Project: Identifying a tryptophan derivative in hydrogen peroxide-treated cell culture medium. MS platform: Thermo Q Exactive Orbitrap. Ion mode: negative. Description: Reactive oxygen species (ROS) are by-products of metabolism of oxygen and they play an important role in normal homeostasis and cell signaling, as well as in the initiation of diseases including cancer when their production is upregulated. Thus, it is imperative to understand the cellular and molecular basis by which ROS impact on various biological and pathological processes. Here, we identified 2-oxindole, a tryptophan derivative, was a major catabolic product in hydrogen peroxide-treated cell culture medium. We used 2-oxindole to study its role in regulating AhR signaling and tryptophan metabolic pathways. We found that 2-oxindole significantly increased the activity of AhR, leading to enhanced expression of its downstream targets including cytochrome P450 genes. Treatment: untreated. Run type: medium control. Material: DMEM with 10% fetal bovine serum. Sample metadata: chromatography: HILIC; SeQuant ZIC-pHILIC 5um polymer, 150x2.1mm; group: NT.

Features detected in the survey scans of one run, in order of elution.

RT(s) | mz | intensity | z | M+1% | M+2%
11 | 163.1119 | 3.6e4 | - | - | -
11 | 94.9627 | 3.4e4 | - | - | -
11 | 205.1592 | 3.4e4 | - | - | -
11 | 94.9969 | 2.5e4 | - | - | -
11 | 93.9998 | 2.1e4 | - | - | -
13 | 116.9274 | 1.6e5 | - | - | -
13 | 194.9051 | 4.7e4 | - | - | -
13 | 118.9171 | 4.4e4 | - | - | -
17 | 162.9592 | 1.3e5 | - | - | -
17 | 91.0051 | 4.2e4 | - | - | -
18 | 106.0199 | 1.4e5 | - | - | -
18 | 228.9315 | 6.5e4 | - | - | -
18 | 125.1078 | 2.6e4 | - | - | -
18 | 107.9329 | 2.2e4 | - | - | -
20 | 194.9392 | 4.3e4 | - | - | -
21 | 93.0178 | 9.4e4 | - | - | -
24 | 132.0291 | 5.7e4 | - | - | -
24 | 143.0353 | 5.7e4 | - | - | -
24 | 121.0522 | 4.5e4 | - | - | -
25 | 272.0187 | 2.4e4 | - | - | -
25 | 234.9321 | 2.3e4 | - | - | -
27 | 105.0585 | 9.5e4 | - | - | -
27 | 235.1701 | 4.3e4 | - | - | -
27 | 184.9672 | 4.1e4 | - | - | -
27 | 232.9244 | 2.7e4 | - | - | -
27 | 222.0629 | 2.6e4 | - | - | -
27 | 140.1435 | 2.3e4 | - | - | -
28 | 177.0410 | 6.8e4 | - | - | -
28 | 179.0567 | 6.3e4 | - | - | -
28 | 83.0102 | 5.2e4 | - | - | -
28 | 109.0189 | 3.5e4 | - | - | -
28 | 236.0787 | 3.0e4 | - | - | -
28 | 125.8980 | 2.7e4 | - | - | -
29 | 153.0408 | 5.8e4 | - | - | -
34 | 105.9350 | 4.8e4 | - | - | -
34 | 116.9584 | 3.5e4 | - | - | -
34 | 242.1157 | 2.8e4 | - | - | -
34 | 154.9415 | 2.5e4 | - | - | -
35 | 134.0587 | 1.4e5 | - | - | -
36 | 107.0551 | 1.4e5 | - | - | -
36 | 167.0567 | 1.2e5 | - | - | -
36 | 141.9227 | 3.8e4 | - | - | -
36 | 213.0970 | 3.3e4 | - | - | -
36 | 109.0600 | 3.1e4 | - | - | -
36 | 136.0142 | 3.1e4 | - | - | -
36 | 220.9358 | 3.1e4 | - | - | -
36 | 134.9720 | 3.0e4 | - | - | -
36 | 170.9960 | 3.0e4 | - | - | -
36 | 122.0362 | 2.9e4 | - | - | -
36 | 276.1003 | 2.9e4 | - | - | -
36 | 204.0521 | 2.7e4 | - | - | -
36 | 186.0858 | 2.5e4 | - | - | -
36 | 135.9699 | 2.3e4 | - | - | -
36 | 124.0141 | 2.3e4 | - | - | -
36 | 290.1161 | 2.2e4 | - | - | -
36 | 145.0825 | 2.2e4 | - | - | -
36 | 245.0792 | 2.1e4 | - | - | -
38 | 120.0430 | 5.3e4 | - | - | -
38 | 156.0306 | 3.6e4 | - | - | -
38 | 232.1201 | 3.5e4 | - | - | -
38 | 118.0036 | 3.0e4 | - | - | -
38 | 305.1270 | 2.8e4 | - | - | -
38 | 291.1114 | 2.7e4 | - | - | -
38 | 205.0918 | 2.5e4 | - | - | -
38 | 91.0128 | 2.4e4 | - | - | -
38 | 628.5198 | 2.3e4 | - | - | -
39 | 154.9464 | 5.3e4 | - | - | -
39 | 132.0311 | 4.1e4 | - | - | -
39 | 144.0193 | 3.1e4 | - | - | -
39 | 120.0318 | 2.9e4 | - | - | -
39 | 271.0950 | 2.8e4 | - | - | -
39 | 292.1318 | 2.6e4 | - | - | -
39 | 265.0957 | 2.5e4 | - | - | -
43 | 124.0518 | 3.0e4 | - | - | -
43 | 173.9566 | 2.9e4 | - | - | -
43 | 247.0947 | 2.7e4 | - | - | -
43 | 206.1041 | 2.6e4 | - | - | -
44 | 107.0155 | 1.1e5 | - | - | -
44 | 186.0414 | 4.5e4 | - | - | -
44 | 178.0978 | 3.1e4 | - | - | -
44 | 125.8989 | 3.0e4 | - | - | -
44 | 141.0296 | 2.3e4 | - | - | -
44 | 166.0725 | 2.3e4 | - | - | -
46 | 166.9565 | 6.5e4 | - | - | -
46 | 108.0273 | 2.2e4 | - | - | -
47 | 129.0447 | 3.8e4 | - | - | -
47 | 192.0520 | 2.5e4 | - | - | -
48 | 184.9672 | 3.7e4 | - | - | -
51 | 93.0194 | 3.9e4 | - | - | -
51 | 293.1271 | 3.3e4 | - | - | -
51 | 96.9837 | 2.3e4 | - | - | -
54 | 87.0189 | 2.9e4 | - | - | -
54 | 238.1091 | 2.7e4 | - | - | -
54 | 272.0187 | 2.7e4 | - | - | -
54 | 112.0141 | 2.6e4 | - | - | -
54 | 150.0411 | 2.4e4 | - | - | -
54 | 161.0653 | 2.4e4 | - | - | -
54 | 107.9329 | 2.3e4 | - | - | -
55 | 195.9683 | 3.7e4 | - | - | -
55 | 125.8989 | 3.7e4 | - | - | -
55 | 283.1313 | 2.4e4 | - | - | -
55 | 267.1113 | 2.4e4 | - | - | -
56 | 91.0132 | 2.1e4 | - | - | -
58 | 107.0149 | 1.4e5 | - | - | -
58 | 123.0301 | 8.0e4 | - | - | -
58 | 281.1156 | 3.6e4 | - | - | -
58 | 122.0363 | 3.5e4 | - | - | -
58 | 192.0965 | 3.2e4 | - | - | -
58 | 231.0883 | 2.5e4 | - | - | -
58 | 162.0493 | 2.4e4 | - | - | -
58 | 92.0131 | 2.1e4 | - | - | -
59 | 222.0628 | 3.4e4 | - | - | -
59 | 280.0953 | 3.2e4 | - | - | -
59 | 189.0411 | 2.9e4 | - | - | -
59 | 245.0791 | 2.9e4 | - | - | -
59 | 211.0813 | 2.9e4 | - | - | -
59 | 242.0794 | 2.6e4 | - | - | -
59 | 103.0291 | 2.4e4 | - | - | -
59 | 254.0794 | 2.3e4 | - | - | -
59 | 155.0816 | 2.3e4 | - | - | -
59 | 109.0592 | 2.2e4 | - | - | -
63 | 155.0452 | 2.5e4 | - | - | -
64 | 229.0920 | 2.1e4 | - | - | -
65 | 305.1270 | 3.6e4 | - | - | -
68 | 91.0389 | 7.1e4 | - | - | -
68 | 217.0919 | 3.9e4 | - | - | -
69 | 263.1050 | 2.8e4 | - | - | -
69 | 100.0029 | 2.3e4 | - | - | -
71 | 105.9807 | 4.4e4 | - | - | -
72 | 215.0764 | 2.1e4 | - | - | -
75 | 166.0977 | 3.5e4 | - | - | -
75 | 109.0193 | 3.4e4 | - | - | -
75 | 276.1003 | 2.6e4 | - | - | -
75 | 156.0306 | 2.5e4 | - | - | -
75 | 172.0872 | 2.4e4 | - | - | -
75 | 105.0321 | 2.1e4 | - | - | -
77 | 271.0949 | 2.4e4 | - | - | -
77 | 194.0928 | 2.1e4 | - | - | -
78 | 226.9805 | 2.5e4 | - | - | -
78 | 358.8807 | 2.4e4 | - | - | -
78 | 235.1700 | 2.4e4 | - | - | -
81 | 258.9210 | 5.4e4 | - | - | -
83 | 298.9136 | 4.8e4 | - | - | -
83 | 250.0365 | 3.3e4 | - | - | -
83 | 116.0342 | 2.9e4 | - | - | -
83 | 154.0863 | 2.4e4 | - | - | -
84 | 100.0030 | 2.1e4 | - | - | -
85 | 107.0557 | 1.2e5 | - | - | -
85 | 178.0726 | 1.1e5 | - | - | -
85 | 215.0681 | 8.6e4 | - | - | -
85 | 206.0678 | 7.2e4 | - | - | -
85 | 238.1093 | 4.3e4 | - | - | -
85 | 186.0666 | 4.2e4 | - | - | -
85 | 239.0684 | 4.2e4 | - | - | -
85 | 235.0735 | 3.9e4 | - | - | -
85 | 139.9745 | 3.5e4 | - | - | -
85 | 209.0576 | 3.2e4 | - | - | -
85 | 231.0883 | 3.1e4 | - | - | -
85 | 276.1003 | 2.7e4 | - | - | -
85 | 267.1113 | 2.7e4 | - | - | -
85 | 258.0996 | 2.6e4 | - | - | -
85 | 323.1377 | 2.6e4 | - | - | -
85 | 192.0965 | 2.3e4 | - | - | -
87 | 166.0612 | 1.6e5 | - | - | -
87 | 107.0153 | 1.5e5 | - | - | -
87 | 94.0400 | 1.2e5 | - | - | -
87 | 164.0456 | 1.2e5 | - | - | -
87 | 178.0614 | 9.0e4 | - | - | -
87 | 126.0662 | 6.7e4 | - | - | -
87 | 173.0572 | 6.2e4 | - | - | -
87 | 253.0842 | 5.7e4 | - | - | -
87 | 222.0781 | 5.6e4 | - | - | -
87 | 185.0573 | 5.3e4 | - | - | -
87 | 178.0807 | 5.2e4 | - | - | -
87 | 109.0187 | 4.4e4 | - | - | -
87 | 145.0590 | 3.9e4 | - | - | -
87 | 162.0857 | 3.1e4 | - | - | -
87 | 145.0193 | 2.9e4 | - | - | -
87 | 213.0969 | 2.9e4 | - | - | -
87 | 184.0701 | 2.5e4 | - | - | -
87 | 91.0053 | 2.2e4 | - | - | -
88 | 135.0302 | 2.0e5 | - | - | -
88 | 146.0350 | 2.0e5 | - | - | -
88 | 156.0557 | 1.9e5 | - | - | -
88 | 104.0243 | 1.8e5 | - | - | -
88 | 174.0665 | 1.8e5 | - | - | -
88 | 187.0729 | 1.7e5 | - | - | -
88 | 201.0887 | 1.6e5 | - | - | -
88 | 155.0353 | 1.5e5 | - | - | -
88 | 146.0462 | 1.3e5 | - | - | -
88 | 142.0400 | 1.3e5 | - | - | -
88 | 119.0240 | 1.3e5 | - | - | -
88 | 119.0352 | 1.2e5 | - | - | -
88 | 191.0567 | 1.1e5 | - | - | -
88 | 80.0243 | 1.0e5 | - | - | -
88 | 179.0568 | 1.0e5 | - | - | -
88 | 149.0822 | 9.9e4 | - | - | -
88 | 117.0447 | 9.7e4 | - | - | -
88 | 176.0933 | 7.7e4 | - | - | -
88 | 213.0777 | 7.3e4 | - | - | -
